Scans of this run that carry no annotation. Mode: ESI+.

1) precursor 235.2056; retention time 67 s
m/z 123.114 (75) | 130.012 (5) | 133.020 (5) | 146.990 (8) | 157.927 (12) | 159.204 (4) | 161.085 (11) | 163.122 (63) | 165.052 (12) | 175.093 (38) | 185.116 (17) | 187.074 (66) | 189.062 (100) | 191.144 (8) | 193.039 (36) | 205.085 (12) | 206.959 (24) | 210.866 (17) | 217.086 (32) | 219.990 (20).

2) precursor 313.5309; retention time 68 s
m/z 103.087 (43) | 117.114 (69) | 119.074 (67) | 125.054 (17) | 137.177 (15) | 157.052 (10) | 158.928 (54) | 171.115 (10) | 174.147 (59) | 198.019 (5) | 199.115 (23) | 215.241 (38) | 218.116 (53) | 228.143 (46) | 237.080 (7) | 239.147 (32) | 240.989 (15) | 242.959 (23) | 254.022 (78) | 255.239 (18) | 255.960 (40) | 257.140 (62) | 258.085 (34) | 268.238 (57) | 269.178 (25) | 270.992 (57) | 272.897 (26) | 294.325 (85) | 295.296 (21) | 295.739 (12) | 297.064 (100).

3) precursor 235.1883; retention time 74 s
m/z 121.018 (3) | 149.085 (9) | 160.079 (5) | 161.082 (9) | 173.150 (4) | 174.990 (8) | 175.188 (4) | 176.205 (3) | 189.023 (94) | 191.231 (32) | 193.067 (100) | 205.075 (21) | 207.177 (10) | 217.058 (32).

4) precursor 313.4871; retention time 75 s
m/z 103.027 (5) | 111.128 (46) | 123.145 (7) | 125.147 (16) | 131.021 (15) | 142.053 (14) | 153.147 (89) | 159.047 (21) | 161.209 (15) | 172.084 (12) | 173.083 (8) | 179.142 (5) | 190.991 (50) | 199.214 (9) | 213.990 (14) | 214.989 (8) | 215.180 (32) | 217.085 (21) | 225.146 (6) | 232.092 (27) | 239.120 (8) | 243.115 (7) | 245.834 (12) | 248.988 (6) | 253.022 (19) | 255.898 (19) | 257.143 (30) | 267.173 (100) | 269.992 (22) | 274.866 (18) | 291.761 (4) | 295.143 (65) | 296.291 (46) | 296.961 (9) | 297.272 (61) | 297.740 (6).

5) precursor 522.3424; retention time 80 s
m/z 325.748 (4) | 378.272 (4) | 463.013 (14) | 465.947 (3) | 478.094 (4) | 478.989 (13) | 492.015 (3) | 494.678 (3) | 503.294 (3) | 503.964 (3) | 506.052 (3) | 507.026 (100) | 508.030 (34) | 509.018 (8).

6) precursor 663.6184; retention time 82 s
m/z 335.084 (5) | 336.038 (11) | 381.163 (4) | 381.308 (4) | 382.053 (4) | 399.959 (4) | 406.272 (5) | 410.866 (5) | 449.171 (5) | 459.398 (6) | 495.246 (31) | 496.184 (10) | 497.282 (6) | 510.773 (4) | 522.015 (8) | 549.276 (7) | 550.213 (5) | 551.304 (66) | 552.256 (41) | 553.320 (12) | 576.367 (4) | 577.835 (4) | 587.085 (4) | 601.304 (4) | 607.299 (100) | 608.286 (17) | 609.024 (4) | 609.930 (6) | 615.962 (4) | 618.928 (4) | 622.491 (7) | 623.023 (4) | 626.740 (4) | 627.054 (9) | 646.268 (6) | 647.271 (4).

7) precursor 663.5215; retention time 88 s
m/z 215.084 (6) | 336.112 (7) | 419.803 (5) | 429.147 (5) | 439.212 (5) | 449.054 (5) | 465.898 (5) | 488.924 (7) | 494.959 (7) | 495.221 (39) | 496.400 (9) | 521.865 (5) | 549.280 (6) | 550.240 (5) | 551.248 (83) | 551.463 (10) | 551.755 (5) | 552.258 (32) | 553.307 (17) | 575.973 (7) | 588.303 (7) | 589.154 (12) | 601.042 (5) | 602.740 (8) | 607.362 (100) | 608.306 (27) | 608.494 (6) | 609.317 (13) | 616.842 (5) | 618.116 (5) | 618.532 (9) | 627.022 (8) | 627.993 (7) | 634.915 (6) | 643.701 (6) | 659.029 (9).

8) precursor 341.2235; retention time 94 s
m/z 101.053 (17) | 115.106 (13) | 116.084 (29) | 135.086 (50) | 137.143 (75) | 139.147 (24) | 147.991 (62) | 149.084 (22) | 151.116 (25) | 203.084 (19) | 211.170 (32) | 235.928 (25) | 238.147 (42) | 253.115 (19) | 265.241 (100) | 268.741 (44) | 277.022 (13) | 279.215 (64) | 282.307 (35) | 282.929 (13) | 285.240 (34) | 291.866 (23) | 294.146 (15) | 297.084 (45) | 298.022 (44) | 299.084 (29) | 305.147 (42) | 313.241 (38) | 319.053 (19) | 322.215 (60) | 323.212 (15) | 329.903 (53) | 330.059 (34) | 330.710 (56) | 336.960 (25) | 338.241 (50).

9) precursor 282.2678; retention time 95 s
m/z 109.084 (8) | 115.053 (8) | 119.991 (7) | 123.024 (7) | 125.125 (13) | 135.043 (7) | 139.088 (5) | 140.953 (6) | 149.112 (27) | 153.053 (10) | 163.123 (11) | 165.062 (6) | 177.178 (11) | 179.106 (16) | 179.991 (5) | 180.188 (16) | 181.006 (10) | 193.022 (6) | 198.209 (12) | 213.154 (16) | 223.077 (12) | 226.116 (6) | 236.053 (10) | 239.928 (14) | 245.214 (53) | 246.272 (12) | 247.258 (93) | 249.006 (6) | 258.016 (43) | 259.074 (14) | 259.806 (9) | 262.060 (9) | 263.032 (27) | 265.229 (100) | 266.212 (13) | 271.147 (5).

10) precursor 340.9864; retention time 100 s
m/z 109.079 (67) | 121.115 (38) | 123.017 (29) | 145.053 (27) | 156.053 (30) | 177.178 (36) | 178.053 (27) | 186.053 (30) | 187.053 (32) | 197.959 (32) | 222.210 (34) | 235.178 (25) | 236.103 (21) | 247.178 (30) | 259.094 (69) | 261.803 (75) | 262.929 (92) | 265.238 (73) | 271.020 (16) | 283.303 (61) | 296.240 (43) | 303.054 (63) | 304.303 (65) | 308.053 (63) | 315.178 (78) | 320.396 (22) | 322.084 (29) | 323.085 (35) | 326.053 (30) | 327.366 (29) | 328.667 (18) | 328.932 (35) | 329.961 (100).

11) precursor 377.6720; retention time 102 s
m/z 131.101 (8) | 142.897 (12) | 154.897 (7) | 157.075 (33) | 159.126 (36) | 171.091 (16) | 197.089 (28) | 211.052 (15) | 213.142 (10) | 215.089 (9) | 223.022 (13) | 249.031 (10) | 251.120 (100) | 252.090 (38) | 253.175 (46) | 265.063 (8) | 271.303 (8) | 277.173 (9) | 281.117 (17) | 285.272 (8) | 292.147 (10) | 293.116 (11) | 293.960 (10) | 296.350 (18) | 297.242 (12) | 303.084 (8) | 304.085 (17) | 331.116 (14) | 337.921 (12) | 345.897 (15) | 353.802 (8) | 354.366 (14) | 359.207 (19) | 360.145 (12) | 361.840 (13) | 366.928 (14).

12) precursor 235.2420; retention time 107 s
m/z 131.079 (13) | 135.115 (4) | 151.053 (7) | 159.073 (27) | 163.208 (3) | 173.025 (21) | 189.070 (100) | 191.070 (14) | 192.904 (31) | 204.990 (3) | 216.241 (19) | 217.039 (38) | 218.990 (8) | 220.006 (18).

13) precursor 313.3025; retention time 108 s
m/z 109.052 (19) | 123.087 (100) | 128.958 (9) | 137.083 (13) | 164.960 (43) | 166.053 (39) | 179.085 (31) | 199.145 (14) | 225.240 (16) | 226.178 (33) | 227.020 (13) | 231.209 (33) | 237.147 (7) | 238.265 (29) | 239.187 (70) | 239.930 (7) | 241.298 (7) | 243.927 (25) | 251.265 (52) | 254.110 (6) | 256.928 (24) | 257.158 (13) | 258.053 (29) | 266.273 (29) | 266.952 (59) | 267.096 (42) | 267.315 (28) | 269.159 (14) | 269.309 (14) | 276.147 (34) | 288.866 (10) | 293.208 (10) | 293.827 (90) | 296.240 (39) | 297.052 (11) | 308.772 (37).

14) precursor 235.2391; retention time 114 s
m/z 131.087 (45) | 135.053 (22) | 136.021 (28) | 145.053 (22) | 159.084 (18) | 173.167 (100) | 174.802 (33) | 189.105 (79) | 190.992 (100) | 192.993 (18) | 193.156 (5) | 204.928 (20) | 215.991 (27) | 216.964 (46).

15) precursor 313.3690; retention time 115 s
m/z 103.074 (13) | 107.862 (12) | 109.110 (100) | 119.082 (12) | 121.095 (56) | 122.973 (23) | 125.106 (36) | 135.053 (12) | 137.084 (26) | 147.177 (21) | 151.082 (73) | 163.179 (49) | 167.991 (30) | 173.147 (26) | 181.147 (35) | 183.178 (39) | 188.990 (10) | 194.989 (10) | 198.146 (12) | 200.990 (10) | 221.218 (93) | 225.146 (18) | 226.179 (45) | 227.146 (38) | 235.872 (22) | 239.137 (37) | 243.053 (56) | 253.115 (23) | 256.911 (62) | 267.053 (36) | 267.959 (36) | 268.246 (33) | 269.241 (69) | 283.054 (14) | 296.022 (44) | 296.751 (9).

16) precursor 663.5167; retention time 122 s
m/z 287.990 (5) | 305.945 (7) | 335.054 (7) | 399.959 (5) | 449.024 (14) | 494.178 (7) | 495.205 (30) | 496.116 (5) | 496.309 (9) | 515.713 (8) | 533.586 (5) | 535.147 (8) | 550.153 (9) | 550.529 (5) | 551.249 (82) | 551.480 (11) | 552.261 (36) | 562.584 (4) | 574.865 (5) | 575.969 (4) | 598.992 (8) | 599.975 (5) | 600.989 (4) | 607.345 (100) | 607.810 (5) | 608.312 (42) | 609.335 (13) | 615.178 (5) | 627.617 (7) | 634.515 (5) | 637.477 (7) | 640.897 (5) | 644.739 (7) | 645.372 (5) | 646.334 (4) | 652.772 (5).

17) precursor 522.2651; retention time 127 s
m/z 270.891 (5) | 414.038 (6) | 443.084 (3) | 463.059 (10) | 463.876 (3) | 479.042 (8) | 491.992 (5) | 504.880 (4) | 506.070 (3) | 506.981 (100) | 508.032 (23) | 508.952 (8).

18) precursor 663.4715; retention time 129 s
m/z 282.991 (6) | 319.897 (8) | 332.116 (6) | 334.117 (14) | 336.222 (9) | 366.147 (6) | 444.839 (6) | 451.238 (7) | 481.209 (8) | 495.178 (40) | 495.421 (6) | 496.115 (11) | 551.122 (64) | 551.337 (49) | 551.491 (11) | 552.296 (44) | 559.035 (11) | 560.553 (9) | 575.837 (7) | 585.091 (6) | 589.679 (8) | 590.235 (6) | 597.804 (8) | 599.199 (7) | 599.808 (5) | 607.369 (100) | 608.322 (35) | 609.397 (11) | 615.490 (8) | 618.844 (9) | 628.991 (7) | 634.964 (6) | 644.147 (11) | 644.966 (14) | 645.898 (7) | 661.022 (7).

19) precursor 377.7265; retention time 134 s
m/z 137.120 (14) | 145.146 (22) | 147.022 (10) | 157.036 (12) | 159.183 (20) | 171.074 (36) | 173.178 (16) | 187.209 (13) | 197.060 (55) | 223.116 (11) | 225.178 (8) | 227.240 (8) | 229.107 (14) | 251.125 (100) | 252.125 (39) | 253.249 (62) | 260.834 (11) | 263.178 (11) | 265.086 (28) | 269.220 (12) | 278.336 (11) | 292.928 (8) | 293.303 (19) | 297.116 (9) | 309.022 (13) | 331.068 (25) | 331.931 (18) | 333.955 (8) | 341.367 (9) | 346.249 (10) | 352.902 (12) | 357.399 (11) | 359.068 (32) | 359.285 (11) | 361.179 (12) | 373.772 (11).

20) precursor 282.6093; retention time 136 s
m/z 107.115 (7) | 110.115 (9) | 111.135 (21) | 135.113 (17) | 138.928 (10) | 142.897 (10) | 149.148 (45) | 163.146 (11) | 165.100 (14) | 171.115 (16) | 177.092 (22) | 179.116 (9) | 181.026 (12) | 182.115 (7) | 183.084 (6) | 191.039 (11) | 195.021 (11) | 202.959 (6) | 211.999 (14) | 212.960 (6) | 226.241 (11) | 236.897 (17) | 241.022 (6) | 244.959 (14) | 247.206 (100) | 248.259 (25) | 258.030 (31) | 259.100 (18) | 259.959 (7) | 260.275 (8) | 263.192 (43) | 264.272 (17) | 265.056 (23) | 265.289 (52) | 266.116 (9) | 277.886 (7).

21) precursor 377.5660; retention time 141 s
m/z 141.069 (12) | 142.084 (7) | 155.046 (21) | 157.144 (16) | 159.021 (24) | 166.910 (23) | 169.084 (10) | 170.992 (14) | 171.163 (9) | 181.040 (8) | 185.068 (8) | 227.210 (15) | 250.178 (24) | 251.134 (100) | 252.089 (20) | 252.257 (12) | 253.148 (19) | 265.029 (25) | 278.084 (8) | 283.178 (8) | 293.060 (11) | 294.241 (12) | 307.272 (22) | 312.834 (8) | 321.084 (8) | 327.210 (7) | 335.897 (8) | 342.834 (10) | 343.990 (8) | 351.960 (15) | 352.691 (9) | 355.816 (15) | 358.025 (11) | 359.180 (28) | 361.246 (24) | 374.116 (7).

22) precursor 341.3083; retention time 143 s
m/z 109.085 (75) | 121.053 (28) | 137.022 (40) | 153.084 (20) | 193.897 (18) | 206.960 (32) | 208.991 (24) | 223.209 (13) | 236.174 (18) | 253.084 (32) | 265.245 (41) | 267.163 (63) | 268.303 (18) | 271.178 (28) | 282.148 (48) | 285.289 (100) | 295.272 (19) | 297.152 (15) | 297.328 (38) | 304.084 (18) | 309.053 (22) | 318.959 (17) | 321.866 (15) | 322.060 (50) | 322.231 (41) | 323.228 (81) | 324.147 (64) | 325.199 (44) | 338.709 (21).

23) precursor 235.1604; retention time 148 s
m/z 121.114 (4) | 131.115 (21) | 135.147 (16) | 143.022 (5) | 146.928 (18) | 163.053 (13) | 173.068 (18) | 175.052 (7) | 176.077 (22) | 189.010 (19) | 191.065 (59) | 193.053 (18) | 203.116 (11) | 205.145 (6) | 215.928 (6) | 217.010 (100) | 220.147 (13).

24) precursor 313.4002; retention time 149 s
m/z 106.891 (7) | 109.108 (27) | 113.135 (100) | 123.053 (40) | 125.053 (24) | 149.083 (18) | 153.144 (15) | 168.022 (55) | 172.176 (21) | 173.112 (6) | 181.115 (19) | 213.016 (7) | 227.941 (28) | 230.928 (19) | 235.051 (17) | 239.175 (3) | 251.839 (20) | 257.142 (8) | 258.147 (6) | 267.115 (27) | 270.178 (51) | 277.178 (50) | 284.304 (54) | 291.772 (51) | 294.005 (79) | 295.170 (77) | 296.313 (37) | 297.116 (15) | 299.922 (5).

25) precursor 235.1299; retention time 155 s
m/z 122.082 (10) | 135.931 (39) | 136.097 (5) | 141.110 (6) | 148.960 (21) | 151.144 (8) | 158.966 (25) | 163.084 (24) | 189.117 (40) | 191.182 (74) | 199.178 (12) | 203.958 (7) | 207.021 (6) | 214.835 (32) | 216.934 (100) | 217.167 (19).

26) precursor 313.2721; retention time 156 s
m/z 108.866 (90) | 122.991 (39) | 124.053 (41) | 131.080 (8) | 133.022 (44) | 139.020 (36) | 156.147 (61) | 157.083 (20) | 184.147 (26) | 197.021 (22) | 219.272 (36) | 221.053 (49) | 228.240 (33) | 228.991 (27) | 237.210 (46) | 238.147 (100) | 238.804 (71) | 239.211 (60) | 251.022 (41) | 252.116 (44) | 253.928 (46) | 255.272 (41) | 257.171 (75) | 260.052 (28) | 261.270 (15) | 267.116 (27) | 275.085 (32) | 276.896 (39) | 286.300 (53) | 290.803 (12) | 291.026 (33) | 295.271 (21) | 295.804 (72) | 296.145 (59) | 296.340 (61).

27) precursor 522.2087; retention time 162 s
m/z 185.063 (5) | 334.956 (3) | 360.022 (8) | 377.171 (6) | 463.043 (9) | 477.867 (5) | 478.956 (9) | 480.834 (4) | 481.960 (3) | 490.117 (4) | 492.052 (11) | 504.023 (6) | 505.311 (9) | 506.096 (7) | 507.014 (100) | 507.934 (30) | 508.095 (8) | 509.056 (11) | 509.217 (4).

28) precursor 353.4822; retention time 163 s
m/z 149.146 (7) | 165.036 (9) | 166.018 (12) | 214.963 (100) | 217.063 (12) | 225.990 (13) | 234.959 (10) | 242.053 (8) | 249.178 (4) | 253.116 (4) | 270.044 (7) | 279.272 (6) | 285.077 (59) | 287.008 (16) | 321.039 (23) | 323.022 (11) | 328.897 (5) | 332.056 (7) | 334.106 (71) | 334.729 (8) | 334.995 (13) | 336.292 (36) | 336.865 (6) | 337.069 (8) | 337.276 (15) | 349.928 (5) | 351.786 (7).

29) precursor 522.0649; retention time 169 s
m/z 213.084 (4) | 336.138 (5) | 352.076 (5) | 377.054 (4) | 388.741 (3) | 424.053 (3) | 449.991 (7) | 453.772 (3) | 458.061 (5) | 464.932 (8) | 475.991 (3) | 479.042 (7) | 502.347 (8) | 504.044 (9) | 504.782 (3) | 506.100 (4) | 507.006 (100) | 507.983 (42) | 508.795 (6) | 509.051 (13).

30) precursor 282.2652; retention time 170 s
m/z 109.148 (13) | 129.147 (10) | 135.057 (10) | 142.021 (6) | 149.091 (17) | 167.053 (19) | 168.116 (18) | 170.115 (5) | 176.022 (10) | 177.021 (6) | 179.147 (3) | 180.084 (20) | 180.991 (9) | 183.067 (16) | 185.147 (6) | 186.803 (5) | 205.178 (6) | 211.966 (4) | 221.209 (4) | 224.053 (5) | 239.116 (5) | 239.928 (6) | 247.261 (100) | 248.021 (4) | 253.084 (8) | 258.083 (73) | 258.841 (9) | 263.255 (29) | 263.825 (14) | 264.126 (5) | 265.197 (45) | 265.333 (16) | 266.178 (8).

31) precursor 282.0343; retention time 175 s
m/z 106.983 (15) | 111.051 (9) | 121.020 (4) | 128.053 (6) | 135.095 (6) | 138.022 (8) | 143.115 (17) | 149.036 (28) | 152.990 (10) | 156.115 (7) | 157.176 (8) | 160.960 (11) | 179.991 (16) | 181.122 (13) | 183.991 (9) | 191.076 (8) | 193.209 (11) | 198.053 (13) | 208.022 (17) | 216.053 (5) | 222.841 (8) | 240.177 (6) | 245.151 (6) | 247.025 (7) | 247.285 (38) | 248.268 (8) | 257.912 (54) | 258.104 (29) | 258.953 (3) | 263.184 (22) | 264.204 (15) | 265.186 (100) | 268.947 (8).

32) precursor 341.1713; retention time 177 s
m/z 116.084 (75) | 120.110 (15) | 123.044 (81) | 132.991 (31) | 150.079 (6) | 152.116 (24) | 163.084 (33) | 173.084 (48) | 179.052 (8) | 185.021 (9) | 194.886 (3) | 205.923 (5) | 225.958 (11) | 240.958 (9) | 247.209 (26) | 251.147 (100) | 265.097 (57) | 267.897 (27) | 271.241 (21) | 271.991 (33) | 279.990 (10) | 282.267 (5) | 283.272 (18) | 288.117 (72) | 295.147 (24) | 307.272 (44) | 312.092 (26) | 316.927 (8) | 319.177 (26) | 322.147 (46) | 322.996 (28) | 323.178 (29) | 324.303 (59) | 330.053 (13) | 330.866 (36).

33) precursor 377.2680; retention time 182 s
m/z 114.044 (11) | 133.116 (7) | 142.052 (4) | 155.046 (33) | 156.898 (10) | 159.093 (16) | 160.022 (5) | 195.053 (4) | 196.101 (9) | 197.086 (13) | 212.958 (15) | 216.897 (7) | 237.147 (12) | 249.171 (8) | 250.064 (14) | 251.119 (100) | 252.128 (49) | 252.990 (13) | 253.254 (5) | 283.084 (7) | 291.241 (12) | 292.210 (12) | 295.897 (5) | 296.101 (10) | 297.178 (4) | 305.070 (6) | 307.233 (12) | 332.053 (6) | 333.178 (24) | 342.312 (5) | 347.958 (5) | 356.190 (22) | 360.732 (4) | 361.178 (6) | 362.178 (7) | 375.340 (9).

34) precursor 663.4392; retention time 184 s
m/z 332.178 (6) | 334.121 (11) | 336.095 (14) | 339.101 (9) | 353.053 (6) | 400.897 (6) | 449.241 (7) | 489.741 (17) | 495.206 (31) | 495.926 (6) | 496.242 (12) | 515.459 (6) | 515.898 (7) | 547.615 (6) | 547.932 (6) | 549.181 (23) | 550.263 (14) | 551.265 (80) | 551.492 (6) | 552.268 (31) | 552.624 (8) | 560.008 (5) | 575.991 (6) | 587.022 (8) | 598.214 (7) | 607.307 (100) | 608.315 (25) | 608.628 (6) | 616.080 (8) | 626.053 (5) | 635.335 (5) | 636.990 (6) | 644.222 (6) | 644.940 (6) | 646.010 (10) | 647.874 (18).

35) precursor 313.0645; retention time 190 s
m/z 109.084 (13) | 115.052 (8) | 121.084 (28) | 133.029 (32) | 136.931 (26) | 137.112 (26) | 145.052 (8) | 151.002 (38) | 151.152 (33) | 169.084 (33) | 172.191 (36) | 176.958 (34) | 178.147 (38) | 187.084 (25) | 195.054 (26) | 197.866 (24) | 199.013 (38) | 199.896 (14) | 203.022 (21) | 209.061 (28) | 211.178 (23) | 219.116 (29) | 238.058 (10) | 241.053 (26) | 257.084 (34) | 268.178 (39) | 269.084 (16) | 274.928 (34) | 275.123 (38) | 277.053 (45) | 293.116 (70) | 295.022 (17) | 296.120 (19) | 297.177 (69) | 297.870 (100) | 301.145 (7).

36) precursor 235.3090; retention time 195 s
m/z 153.053 (28) | 159.135 (19) | 163.084 (17) | 173.201 (40) | 184.991 (40) | 189.041 (60) | 191.081 (64) | 192.834 (11) | 193.054 (63) | 204.959 (30) | 215.964 (13) | 216.121 (4) | 217.044 (100) | 219.990 (5).

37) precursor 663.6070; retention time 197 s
m/z 245.021 (4) | 336.078 (6) | 336.271 (6) | 360.928 (4) | 383.148 (10) | 446.022 (4) | 495.224 (26) | 496.268 (23) | 510.022 (6) | 517.115 (4) | 522.014 (6) | 529.803 (3) | 549.281 (13) | 551.294 (40) | 551.578 (4) | 552.207 (13) | 552.374 (4) | 584.020 (5) | 601.918 (4) | 603.022 (6) | 607.381 (100) | 608.262 (31) | 615.682 (4) | 618.057 (5) | 618.938 (7) | 626.667 (4) | 637.753 (7) | 641.222 (5) | 641.371 (4) | 643.886 (6) | 644.273 (5) | 645.044 (14) | 645.940 (5) | 650.017 (4) | 653.709 (4) | 654.394 (12).

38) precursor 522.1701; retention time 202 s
m/z 256.241 (4) | 403.868 (6) | 432.116 (4) | 432.741 (3) | 461.897 (3) | 463.076 (10) | 463.918 (7) | 475.803 (3) | 476.897 (3) | 477.876 (4) | 478.087 (4) | 479.082 (12) | 479.930 (3) | 481.084 (3) | 485.241 (3) | 487.303 (3) | 490.273 (4) | 491.966 (5) | 493.012 (6) | 502.495 (3) | 505.070 (5) | 506.460 (12) | 507.007 (100) | 507.982 (19) | 509.024 (4).

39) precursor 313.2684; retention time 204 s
m/z 109.082 (44) | 121.990 (29) | 124.082 (14) | 126.053 (18) | 133.007 (25) | 139.084 (25) | 141.115 (16) | 151.186 (36) | 156.110 (46) | 167.116 (23) | 171.958 (13) | 187.172 (40) | 191.076 (24) | 197.967 (6) | 211.053 (74) | 212.989 (12) | 216.953 (18) | 218.084 (58) | 220.267 (5) | 224.084 (47) | 227.986 (6) | 229.271 (26) | 239.239 (7) | 249.927 (10) | 257.177 (13) | 257.991 (33) | 278.179 (7) | 286.334 (24) | 293.210 (72) | 295.106 (51) | 296.232 (100) | 301.082 (8) | 311.209 (19).

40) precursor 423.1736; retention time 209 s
m/z 170.961 (95) | 181.928 (28) | 187.022 (20) | 283.075 (23) | 306.115 (25) | 316.928 (59) | 320.053 (26) | 323.945 (76) | 325.804 (31) | 332.710 (67) | 336.160 (77) | 340.053 (16) | 346.928 (18) | 352.012 (51) | 361.211 (23) | 362.021 (18) | 362.834 (33) | 363.964 (100) | 366.085 (34) | 367.930 (23) | 368.304 (39) | 376.804 (43) | 377.944 (17) | 378.959 (29) | 382.241 (38) | 383.147 (23) | 383.962 (27) | 387.026 (26) | 393.678 (34) | 399.679 (62) | 400.945 (45) | 402.211 (19) | 406.178 (26) | 406.404 (29) | 407.369 (23) | 409.326 (16).

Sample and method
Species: Fungi
MS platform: amaZon X
Preparation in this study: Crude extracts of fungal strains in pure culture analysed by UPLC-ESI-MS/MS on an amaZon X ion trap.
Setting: root endosphere isolate
Method: UPLC-ESI-MS/MS, amaZon X
Material: crude extract of pure fungal culture
Title: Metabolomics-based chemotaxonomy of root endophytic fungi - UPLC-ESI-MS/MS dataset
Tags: Endophytes, Fungi
Repository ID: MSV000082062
